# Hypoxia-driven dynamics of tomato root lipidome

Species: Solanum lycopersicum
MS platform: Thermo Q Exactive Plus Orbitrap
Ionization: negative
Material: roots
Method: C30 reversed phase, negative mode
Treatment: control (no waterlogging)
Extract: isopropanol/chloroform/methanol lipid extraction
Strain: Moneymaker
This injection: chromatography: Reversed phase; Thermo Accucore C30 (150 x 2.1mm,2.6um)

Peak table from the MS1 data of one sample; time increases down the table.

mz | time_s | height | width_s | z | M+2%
341.858 | 859 | 7.1e4 | 16 | - | -
112.998 | 859 | 5.9e4 | 11 | - | -
112.990 | 859 | 5.9e4 | 26 | - | -
118.923 | 861 | 4.1e5 | 14 | - | -
117.918 | 861 | 3.9e5 | 35 | - | -
200.858 | 861 | 3.4e5 | 8 | - | -
142.928 | 861 | 3.3e5 | 29 | - | -
134.893 | 861 | 3.0e5 | 22 | - | -
145.930 | 861 | 2.4e5 | 15 | - | -
226.978 | 861 | 1.4e5 | 13 | - | -
160.917 | 861 | 1.4e5 | 14 | - | -
117.924 | 861 | 1.2e5 | 26 | - | -
259.901 | 861 | 1.2e5 | 10 | - | -
158.969 | 861 | 1.1e5 | 11 | - | -
697.482 | 861 | 1.1e5 | 15 | 1 | -
159.039 | 861 | 1.0e5 | 19 | - | -
162.892 | 861 | 1.0e5 | 28 | - | -
861.551 | 861 | 1.0e5 | 11 | 1 | -
437.206 | 861 | 1.0e5 | 16 | 1 | -
115.924 | 861 | 9.6e4 | 16 | - | -
115.960 | 861 | 9.5e4 | 20 | - | -
101.923 | 861 | 9.3e4 | 17 | - | -
199.851 | 861 | 9.0e4 | 11 | - | -
303.899 | 861 | 8.6e4 | 10 | - | -
669.450 | 861 | 8.1e4 | 19 | 1 | -
597.189 | 861 | 7.7e4 | 13 | 1 | -
683.466 | 861 | 7.3e4 | 23 | - | -
256.906 | 861 | 6.7e4 | 11 | - | -
116.922 | 861 | 6.2e4 | 14 | - | -
407.169 | 861 | 5.9e4 | 11 | - | -
258.901 | 863 | 6.3e5 | 10 | - | -
160.973 | 863 | 5.4e5 | 28 | 1 | -
643.179 | 863 | 1.9e5 | 8 | 1 | -
112.981 | 863 | 1.4e5 | 17 | - | -
158.981 | 863 | 1.3e5 | 25 | - | -
580.495 | 863 | 1.2e5 | 11 | 1 | -
136.890 | 863 | 1.1e5 | 27 | - | -
158.968 | 863 | 1.1e5 | 26 | - | -
796.598 | 863 | 1.0e5 | 13 | - | -
201.859 | 863 | 1.0e5 | 8 | - | -
342.855 | 863 | 1.0e5 | 13 | - | -
102.931 | 863 | 1.0e5 | 17 | - | -
712.484 | 863 | 9.3e4 | 11 | 1 | -
213.910 | 863 | 8.3e4 | 11 | - | -
158.911 | 863 | 8.0e4 | 32 | - | -
118.932 | 863 | 7.8e4 | 16 | - | -
176.912 | 863 | 7.7e4 | 13 | - | -
115.879 | 863 | 7.5e4 | 27 | - | -
173.925 | 863 | 7.3e4 | 15 | - | -
336.856 | 863 | 6.6e4 | 8 | - | -
742.540 | 863 | 6.1e4 | 14 | - | -
807.531 | 864 | 1.4e5 | 16 | 1 | 16
157.900 | 866 | 6.4e4 | 25 | - | -
598.506 | 870 | 1.5e5 | 13 | 1 | -
862.440 | 870 | 1.0e5 | 16 | - | -
863.438 | 871 | 1.8e5 | 16 | 1 | 25
782.497 | 871 | 8.5e4 | 15 | - | -
713.893 | 872 | 1.0e5 | 9 | - | -
781.573 | 873 | 1.2e5 | 9 | 1 | -
715.141 | 873 | 7.8e4 | 5 | - | -
149.936 | 874 | 6.1e5 | 3 | - | -
854.592 | 875 | 1.6e5 | 14 | 1 | -
814.434 | 876 | 2.7e5 | 12 | 1 | 19
713.877 | 876 | 9.5e4 | 5 | 1 | -
221.878 | 876 | 9.4e4 | 15 | - | -
715.578 | 877 | 9.8e4 | 9 | - | -
218.878 | 877 | 8.3e4 | 25 | - | -
178.628 | 877 | 6.8e4 | 14 | - | -
313.079 | 878 | 6.0e4 | 8 | - | -
165.040 | 879 | 7.7e4 | 9 | - | -
747.519 | 880 | 6.2e5 | 11 | 1 | 14
239.059 | 880 | 6.6e4 | 8 | - | -
159.040 | 880 | 6.0e4 | 31 | - | -
777.589 | 881 | 7.2e4 | 17 | - | -
778.561 | 883 | 9.4e4 | 9 | 1 | -
965.506 | 884 | 8.0e4 | 11 | - | -
127.039 | 884 | 7.2e4 | 7 | - | -
773.534 | 886 | 3.1e5 | 13 | 1 | 17
863.556 | 887 | 7.2e4 | 11 | - | -
861.550 | 890 | 4.7e5 | 12 | 1 | -
113.925 | 890 | 2.8e5 | 3 | - | -
781.547 | 891 | 8.0e4 | 13 | 1 | -
800.546 | 891 | 6.1e5 | 14 | 1 | 17
551.199 | 891 | 7.1e4 | 7 | 1 | -
112.980 | 892 | 1.4e5 | 20 | - | -
248.960 | 892 | 6.0e4 | 7 | - | -
975.627 | 893 | 6.0e5 | 8 | 1 | 20
133.922 | 895 | 3.8e5 | 15 | - | -
113.023 | 895 | 2.1e5 | 5 | - | -
849.550 | 896 | 3.2e5 | 11 | 1 | 12
811.558 | 896 | 1.6e5 | 11 | 1 | 15
566.479 | 896 | 1.0e5 | 11 | 1 | -
159.039 | 896 | 9.0e4 | 16 | - | -
854.593 | 896 | 8.8e4 | 11 | 1 | -
987.627 | 898 | 2.3e5 | 11 | 1 | 19
146.923 | 899 | 3.2e5 | 43 | - | -
804.577 | 899 | 1.0e5 | 10 | - | -
133.922 | 902 | 5.2e5 | 8 | - | -
708.546 | 904 | 2.0e5 | 12 | - | -
115.960 | 904 | 8.9e4 | 17 | - | -
786.530 | 905 | 4.7e5 | 12 | 1 | 15
146.922 | 905 | 2.9e5 | 13 | - | -
837.574 | 907 | 2.3e5 | 11 | 1 | 12
112.946 | 907 | 1.7e5 | 11 | - | -
158.967 | 907 | 1.2e5 | 14 | - | -
115.880 | 907 | 1.1e5 | 14 | - | -
158.911 | 907 | 1.0e5 | 16 | - | -
614.537 | 907 | 8.7e4 | 11 | 1 | -
112.998 | 907 | 6.7e4 | 37 | - | -
116.886 | 907 | 6.4e4 | 51 | - | -
685.482 | 908 | 5.3e5 | 27 | 1 | 12
112.980 | 908 | 1.8e5 | 21 | - | -
342.855 | 908 | 1.4e5 | 25 | - | -
115.915 | 908 | 8.8e4 | 11 | - | -
799.558 | 908 | 8.6e4 | 13 | - | -
407.169 | 908 | 8.3e4 | 19 | - | -
160.935 | 908 | 7.9e4 | 20 | - | -
731.488 | 908 | 7.1e4 | 25 | 1 | -
116.887 | 908 | 6.6e4 | 19 | - | -
812.545 | 908 | 6.3e4 | 13 | 1 | -
821.545 | 908 | 6.2e4 | 6 | - | -
130.928 | 910 | 3.0e5 | 17 | - | -
226.978 | 910 | 2.4e5 | 14 | - | -
259.901 | 910 | 2.3e5 | 16 | - | -
256.906 | 910 | 1.3e5 | 14 | - | -
115.923 | 910 | 1.1e5 | 80 | - | -
115.923 | 910 | 9.0e4 | 42 | - | -
158.980 | 910 | 8.2e4 | 73 | - | -
274.896 | 910 | 6.9e4 | 13 | - | -
669.451 | 910 | 6.4e4 | 19 | 1 | -
114.933 | 912 | 5.4e5 | 27 | - | -
117.918 | 912 | 5.4e5 | 19 | - | -
134.893 | 912 | 4.5e5 | 38 | - | -
199.850 | 912 | 2.3e5 | 13 | - | -
201.858 | 912 | 1.7e5 | 16 | - | -
336.856 | 912 | 1.5e5 | 16 | - | -
128.927 | 912 | 1.3e5 | 17 | - | -
115.915 | 912 | 1.2e5 | 20 | - | -
437.206 | 912 | 1.2e5 | 16 | 1 | -
159.040 | 912 | 1.2e5 | 22 | - | -
341.857 | 912 | 1.1e5 | 23 | - | -
148.938 | 912 | 1.1e5 | 437 | - | -
334.855 | 912 | 1.0e5 | 16 | - | -
551.199 | 912 | 9.3e4 | 11 | - | -
198.864 | 912 | 8.8e4 | 13 | - | -
697.482 | 912 | 8.1e4 | 27 | 1 | -
333.856 | 912 | 8.0e4 | 16 | - | -
119.923 | 912 | 8.0e4 | 13 | - | -
260.899 | 912 | 7.7e4 | 14 | - | -
116.924 | 912 | 7.4e4 | 27 | - | -
330.857 | 912 | 7.4e4 | 13 | - | -
417.876 | 912 | 7.2e4 | 11 | - | -
335.856 | 912 | 7.1e4 | 16 | - | -
583.137 | 912 | 7.1e4 | 10 | - | -
135.894 | 912 | 6.2e4 | 35 | - | -
242.906 | 912 | 6.2e4 | 10 | - | -
101.932 | 913 | 6.1e5 | 22 | - | -
643.179 | 913 | 3.3e5 | 21 | 1 | 17
113.023 | 913 | 2.5e5 | 13 | - | -
597.189 | 913 | 2.1e5 | 16 | 1 | -
112.980 | 913 | 2.0e5 | 24 | - | -
136.890 | 913 | 1.5e5 | 38 | - | -
158.968 | 913 | 1.4e5 | 24 | - | -
115.960 | 913 | 1.2e5 | 22 | - | -
116.968 | 913 | 7.0e4 | 19 | - | -
629.127 | 913 | 6.7e4 | 17 | - | -
112.981 | 915 | 1.2e5 | 16 | - | -
726.499 | 915 | 9.5e4 | 11 | 1 | -
519.405 | 916 | 9.7e4 | 10 | - | -
384.263 | 916 | 8.2e4 | 19 | - | -
612.521 | 918 | 9.2e4 | 13 | 1 | -
812.582 | 918 | 7.4e4 | 14 | 1 | -
112.945 | 921 | 1.7e5 | 35 | - | -
773.534 | 921 | 1.4e5 | 16 | 1 | -
877.454 | 921 | 1.1e5 | 14 | 1 | 20
158.908 | 921 | 8.9e4 | 31 | - | -
828.449 | 921 | 8.3e4 | 13 | 1 | -
876.454 | 921 | 6.5e4 | 13 | - | -
146.922 | 923 | 3.1e5 | 19 | - | -
778.561 | 925 | 1.7e5 | 16 | 1 | -
702.508 | 926 | 4.3e5 | 13 | 1 | 11
567.382 | 926 | 2.9e5 | 13 | 1 | 31
951.514 | 926 | 1.4e5 | 11 | 1 | 52
954.660 | 928 | 4.8e5 | 10 | 1 | 23
761.534 | 929 | 2.6e5 | 14 | 1 | 16
766.539 | 929 | 1.3e5 | 11 | 1 | -
736.492 | 929 | 1.2e5 | 10 | 1 | -
937.611 | 929 | 1.1e5 | 10 | 1 | -
133.922 | 931 | 5.5e5 | 19 | - | -
113.023 | 931 | 2.3e5 | 10 | - | -
115.915 | 931 | 9.4e4 | 26 | - | -
582.511 | 931 | 7.4e4 | 13 | - | -
913.535 | 932 | 1.1e5 | 11 | 1 | 35
875.566 | 932 | 6.5e4 | 10 | - | -
754.540 | 934 | 6.5e5 | 11 | 1 | 11
411.385 | 934 | 5.9e5 | 11 | 1 | 5
112.980 | 934 | 1.8e5 | 13 | - | -
867.546 | 934 | 1.1e5 | 8 | 1 | -
146.922 | 936 | 3.3e5 | 14 | - | -
523.356 | 936 | 1.1e5 | 10 | 1 | 38
842.592 | 937 | 3.3e5 | 13 | 1 | 15
787.551 | 939 | 1.4e5 | 18 | 1 | 27
601.344 | 941 | 4.2e5 | 13 | 1 | 63
715.336 | 942 | 1.0e5 | 11 | 1 | 69
863.566 | 942 | 9.0e4 | 13 | - | -
963.626 | 944 | 4.4e5 | 13 | 1 | 19
112.980 | 944 | 2.0e5 | 27 | - | -
825.574 | 945 | 2.7e5 | 13 | 1 | 13
112.944 | 945 | 1.7e5 | 8 | - | -
115.878 | 945 | 1.1e5 | 43 | - | -
133.922 | 947 | 6.4e5 | 11 | - | -
587.468 | 947 | 3.0e5 | 14 | 1 | 11
116.924 | 947 | 1.0e5 | 13 | - | -
160.934 | 949 | 9.4e4 | 11 | - | -
115.915 | 950 | 1.4e5 | 32 | - | -
158.968 | 950 | 1.3e5 | 47 | - | -
800.545 | 950 | 7.4e4 | 11 | - | -
593.352 | 952 | 4.5e5 | 13 | 1 | 11
112.945 | 952 | 2.0e5 | 37 | - | -
158.892 | 952 | 6.7e4 | 42 | - | -
479.374 | 953 | 6.3e4 | 11 | - | -
894.608 | 957 | 6.9e4 | 11 | - | -
812.545 | 958 | 4.9e5 | 14 | 1 | -
117.924 | 958 | 2.1e5 | 21 | - | -
115.915 | 958 | 1.5e5 | 26 | - | -
989.642 | 958 | 1.4e5 | 13 | 1 | -
158.910 | 958 | 1.3e5 | 43 | - | -
112.998 | 958 | 8.9e4 | 14 | - | -
144.928 | 958 | 6.6e4 | 39 | - | -
749.534 | 960 | 4.4e5 | 10 | 1 | 14
226.978 | 960 | 4.2e5 | 32 | 1 | -
303.899 | 960 | 3.1e5 | 26 | 1 | -
690.509 | 960 | 1.6e5 | 11 | 1 | -
146.927 | 960 | 1.6e5 | 29 | - | -
335.856 | 960 | 1.1e5 | 24 | - | -
160.935 | 960 | 1.0e5 | 22 | - | -
629.127 | 960 | 1.0e5 | 30 | - | -
102.931 | 961 | 2.0e5 | 35 | - | -
115.960 | 961 | 1.5e5 | 24 | - | -
115.924 | 961 | 1.5e5 | 32 | - | -
198.864 | 961 | 1.1e5 | 26 | - | -
116.969 | 961 | 9.4e4 | 30 | - | -
144.980 | 961 | 7.5e4 | 26 | - | -
197.856 | 961 | 6.8e4 | 24 | - | -
228.854 | 961 | 6.4e4 | 22 | - | -
117.918 | 963 | 6.8e5 | 34 | - | -
100.925 | 963 | 5.7e5 | 13 | - | -
259.901 | 963 | 4.7e5 | 26 | - | -
199.850 | 963 | 4.3e5 | 26 | 1 | 7
145.926 | 963 | 1.9e5 | 27 | - | -
158.981 | 963 | 1.5e5 | 83 | - | -
334.855 | 963 | 1.4e5 | 26 | - | -
274.896 | 963 | 1.4e5 | 26 | - | -
157.900 | 963 | 1.4e5 | 26 | - | -
116.924 | 963 | 1.1e5 | 22 | - | -
119.923 | 963 | 1.1e5 | 29 | - | -
583.137 | 963 | 9.8e4 | 42 | 1 | -
135.894 | 963 | 8.6e4 | 13 | - | -
144.928 | 963 | 8.4e4 | 14 | - | -
338.858 | 963 | 8.2e4 | 26 | - | -
828.576 | 963 | 8.1e4 | 8 | 1 | -
202.857 | 963 | 7.6e4 | 18 | - | -
214.909 | 963 | 7.6e4 | 29 | - | -
130.928 | 965 | 3.6e5 | 51 | - | -
160.917 | 965 | 2.9e5 | 32 | - | -
136.890 | 965 | 2.4e5 | 24 | - | -
210.916 | 965 | 1.6e5 | 29 | - | -
115.879 | 965 | 1.6e5 | 34 | - | -
128.927 | 965 | 1.6e5 | 29 | - | -
333.856 | 965 | 1.5e5 | 26 | - | -
260.899 | 965 | 1.5e5 | 24 | - | -
330.857 | 965 | 1.2e5 | 26 | - | -
115.941 | 965 | 1.0e5 | 29 | - | -
116.886 | 965 | 9.7e4 | 34 | - | -
242.906 | 965 | 9.3e4 | 26 | 1 | -
144.916 | 965 | 8.5e4 | 31 | - | -
144.865 | 965 | 7.7e4 | 27 | - | -
332.827 | 965 | 7.3e4 | 29 | - | -
332.855 | 965 | 7.3e4 | 19 | - | -
134.893 | 966 | 6.5e5 | 26 | - | -
201.858 | 966 | 3.0e5 | 24 | - | -
213.910 | 966 | 2.6e5 | 30 | 1 | -
256.906 | 966 | 2.5e5 | 26 | - | -
336.856 | 966 | 2.1e5 | 26 | - | -
417.876 | 966 | 1.4e5 | 24 | 1 | -
118.931 | 966 | 1.2e5 | 34 | - | -
146.938 | 966 | 7.7e4 | 39 | - | -
115.925 | 966 | 6.3e4 | 30 | - | -
115.915 | 968 | 1.5e5 | 19 | - | -
158.968 | 968 | 1.4e5 | 26 | - | -
180.973 | 968 | 8.9e4 | 171 | - | -
770.572 | 968 | 8.8e4 | 13 | 1 | -
792.577 | 969 | 4.1e5 | 13 | 1 | 16
113.022 | 969 | 1.6e5 | 16 | - | -
754.540 | 971 | 2.7e5 | 11 | 1 | 16
597.189 | 971 | 2.3e5 | 59 | 1 | -
775.550 | 971 | 7.7e4 | 13 | 1 | -
112.980 | 973 | 2.2e5 | 24 | - | -
951.627 | 976 | 9.6e4 | 13 | - | -
870.624 | 976 | 7.2e4 | 19 | 1 | -
146.922 | 977 | 3.0e5 | 51 | - | -
113.023 | 977 | 2.8e5 | 37 | - | -
815.564 | 977 | 9.5e4 | 11 | - | -
239.060 | 977 | 9.2e4 | 11 | - | -
165.040 | 977 | 7.5e4 | 6 | - | -
856.608 | 979 | 2.9e5 | 14 | 1 | 20
551.199 | 979 | 1.2e5 | 53 | 1 | -
248.960 | 979 | 7.4e4 | 35 | - | -
581.527 | 981 | 2.1e5 | 11 | 1 | -
695.504 | 981 | 9.4e4 | 11 | 1 | -
649.514 | 981 | 8.4e4 | 10 | 1 | -
584.526 | 981 | 7.4e4 | 10 | 1 | -
813.574 | 982 | 6.2e5 | 11 | 1 | 13
989.642 | 982 | 3.6e5 | 11 | 1 | 19
821.498 | 982 | 2.1e5 | 13 | 1 | 21
863.566 | 985 | 7.1e4 | 11 | 1 | -
112.980 | 989 | 2.0e5 | 21 | - | -
623.505 | 990 | 3.0e5 | 10 | 1 | 11
977.642 | 990 | 9.7e4 | 11 | 1 | -
159.039 | 992 | 1.4e5 | 18 | - | -
112.998 | 992 | 8.2e4 | 13 | - | -
100.925 | 993 | 4.3e5 | 29 | - | -
342.855 | 993 | 3.2e5 | 22 | - | -
115.915 | 993 | 1.3e5 | 13 | - | -
705.513 | 993 | 1.1e5 | 8 | 1 | -
261.914 | 993 | 1.1e5 | 27 | - | -
343.853 | 993 | 1.0e5 | 19 | - | -
384.263 | 993 | 1.0e5 | 18 | - | -
661.506 | 993 | 8.8e4 | 8 | 1 | -
839.590 | 993 | 8.8e4 | 10 | - | -
341.858 | 995 | 2.4e5 | 26 | - | -
201.859 | 997 | 4.1e5 | 18 | 1 | -
260.899 | 997 | 1.9e5 | 18 | - | -
274.896 | 997 | 1.8e5 | 18 | - | -
158.981 | 997 | 1.6e5 | 30 | - | -
158.968 | 997 | 1.5e5 | 32 | - | -
242.906 | 997 | 1.2e5 | 18 | - | -
115.880 | 997 | 1.2e5 | 6 | - | -
202.857 | 997 | 1.1e5 | 18 | - | -
340.860 | 997 | 1.1e5 | 22 | - | -
332.827 | 997 | 1.0e5 | 21 | - | -
779.605 | 997 | 9.4e4 | 19 | - | -
114.933 | 998 | 6.1e5 | 13 | - | -
100.925 | 998 | 5.0e5 | 19 | - | -
256.906 | 998 | 3.3e5 | 18 | - | -
198.864 | 998 | 1.8e5 | 18 | - | -
135.894 | 998 | 1.4e5 | 16 | - | -
132.899 | 998 | 9.4e4 | 16 | - | -
228.854 | 1000 | 7.9e4 | 19 | - | -
244.849 | 1000 | 6.4e4 | 16 | - | -
226.978 | 1003 | 4.6e5 | 16 | - | -
844.608 | 1003 | 1.8e5 | 16 | 1 | 11
115.879 | 1003 | 1.4e5 | 13 | - | -
115.923 | 1003 | 1.3e5 | 46 | - | -
814.607 | 1003 | 8.5e4 | 13 | 1 | -
475.380 | 1003 | 7.7e4 | 8 | - | -
130.928 | 1005 | 3.6e5 | 11 | - | -
749.534 | 1005 | 3.3e5 | 10 | 1 | 12
115.915 | 1005 | 1.3e5 | 19 | - | -
699.498 | 1005 | 8.9e4 | 42 | - | -
200.851 | 1005 | 8.9e4 | 24 | - | -
119.933 | 1005 | 6.2e4 | 14 | - | -
127.039 | 1006 | 1.0e5 | 144 | - | -
417.876 | 1006 | 9.6e4 | 16 | - | -
112.945 | 1008 | 1.9e5 | 14 | - | -
598.192 | 1009 | 9.0e4 | 48 | 1 | -
645.182 | 1009 | 8.4e4 | 19 | - | -
158.892 | 1011 | 6.0e4 | 19 | - | -
738.508 | 1013 | 2.6e5 | 11 | 1 | 14
173.925 | 1014 | 9.4e4 | 112 | - | -
768.555 | 1016 | 5.5e5 | 13 | 1 | 13
930.660 | 1016 | 4.3e5 | 11 | 1 | 23
643.179 | 1016 | 3.7e5 | 22 | 1 | -
712.492 | 1016 | 1.5e5 | 10 | 1 | -
112.980 | 1017 | 2.1e5 | 34 | - | -
521.340 | 1017 | 9.2e4 | 18 | 1 | -
112.946 | 1019 | 1.9e5 | 16 | - | -
115.960 | 1021 | 1.6e5 | 45 | - | -
806.592 | 1021 | 8.6e4 | 10 | 1 | -
113.023 | 1022 | 2.7e5 | 22 | - | -
965.642 | 1022 | 6.2e4 | 8 | - | -
115.924 | 1024 | 1.5e5 | 53 | - | -
551.199 | 1024 | 1.2e5 | 85 | - | -
583.137 | 1024 | 1.2e5 | 83 | - | -
844.608 | 1025 | 2.9e5 | 11 | 1 | 14
134.921 | 1027 | 2.3e5 | 50 | - | -
112.981 | 1027 | 2.0e5 | 34 | - | -
826.561 | 1027 | 1.7e5 | 13 | 1 | -
146.930 | 1027 | 7.2e4 | 73 | - | -
589.484 | 1029 | 9.1e4 | 13 | - | -
953.529 | 1029 | 8.8e4 | 10 | 1 | -
144.928 | 1029 | 7.9e4 | 18 | - | -
158.892 | 1029 | 6.8e4 | 37 | - | -
112.946 | 1030 | 1.9e5 | 14 | - | -
115.879 | 1030 | 1.5e5 | 46 | - | -
158.911 | 1030 | 1.1e5 | 13 | - | -
116.886 | 1030 | 9.8e4 | 64 | - | -
840.577 | 1030 | 7.5e4 | 14 | 1 | -
670.563 | 1030 | 6.1e4 | 10 | - | -
130.928 | 1032 | 3.8e5 | 24 | - | -
